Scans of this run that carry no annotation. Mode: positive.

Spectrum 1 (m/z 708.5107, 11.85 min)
mz,intensity
200.9523,3
226.9492,3
439.2027,10
495.2636,62
551.3252,85
553.3317,5
607.3871,100
663.4494,99
664.4526,51
665.4547,8
708.5051,4

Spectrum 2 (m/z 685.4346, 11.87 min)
mz,intensity
685.4347,100

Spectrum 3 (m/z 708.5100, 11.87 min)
mz,intensity
439.2030,9
495.2663,66
496.2688,22
551.3268,90
552.3309,34
607.3906,100
608.3914,39
609.3989,9
663.4526,96
664.4568,38
708.5083,4

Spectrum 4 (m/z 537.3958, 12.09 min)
mz,intensity
64.9782,4
132.9919,2
158.9481,2
184.1103,1
200.9529,20
256.2661,3
283.2684,2
336.9282,2
385.2263,1
407.2067,2
471.2692,3
497.1614,2
535.3630,3
537.3991,100

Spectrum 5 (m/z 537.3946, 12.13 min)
mz,intensity
90.9780,8
200.9554,42
226.9565,5
256.2674,4
282.2806,5
299.9476,2
311.3020,3
336.9335,6
359.2088,3
481.3208,2
497.2891,3
537.4019,100

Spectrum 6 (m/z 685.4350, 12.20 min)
mz,intensity
90.9746,2
135.0028,2
148.0990,2
200.9474,5
226.9530,3
237.1100,1
244.9756,2
290.1808,1
345.2306,1
347.0412,1
392.9255,1
405.2312,1
574.3391,2
611.8852,1
616.3476,2
635.3461,1
641.4158,1
663.1871,1
667.4305,2
670.3702,1
683.5250,2
685.4268,100

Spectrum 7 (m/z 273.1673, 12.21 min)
mz,intensity
70.0654,6
108.0620,7
148.0857,6
155.1424,17
160.0283,6
174.0814,7
230.1337,9
273.1634,100

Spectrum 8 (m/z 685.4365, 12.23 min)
mz,intensity
90.9720,32
135.0004,83
200.9518,85
226.9485,81
270.9737,100
329.1526,36
367.2450,38
410.9324,43
496.9247,32
560.8655,50
649.8701,39
682.6849,53
683.4236,93

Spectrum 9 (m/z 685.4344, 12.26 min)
mz,intensity
71.0858,3
90.9769,7
158.9636,7
226.9516,5
241.0481,2
271.1166,4
313.2752,2
350.9529,2
394.8755,2
406.1101,3
503.2255,2
531.3548,3
618.5248,2
623.0585,3
649.8812,2
662.0949,3
683.4177,6
685.4331,100

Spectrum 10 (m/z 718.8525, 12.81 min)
mz,intensity
95.0863,11
174.9503,52
200.9534,25
226.9532,20
239.2336,8
242.9413,35
270.9755,10
310.9279,66
340.2891,6
378.9139,35
415.3154,5
446.8983,8
472.8580,6
495.9674,5
514.8928,9
575.5022,29
577.5169,100
578.5206,37
685.4495,6

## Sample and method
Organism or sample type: Pseudomonas aeruginosa
Mass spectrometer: impact HD
Study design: Seven Pseudomonas aeruginosa strains (two lab strains and five cystic fibrosis clinical isolates) were grown in dialyzed mucin artificial sputum medium (SCFM2) and profiled by LC-MS/MS. The aim was to compare secondary metabolite production across strains, such as acyl putrescines, rhamnolipids and phenazines.
Medium: dialyzed bovine submaxillary mucin SCFM2 artificial sputum medium
Strain: PA14
Origin: laboratory strain
Time: 48 h
Extract: ethyl acetate:methanol 1:1
Title: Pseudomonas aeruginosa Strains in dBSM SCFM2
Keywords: strains, artificial sputum medium, workflow example
MassIVE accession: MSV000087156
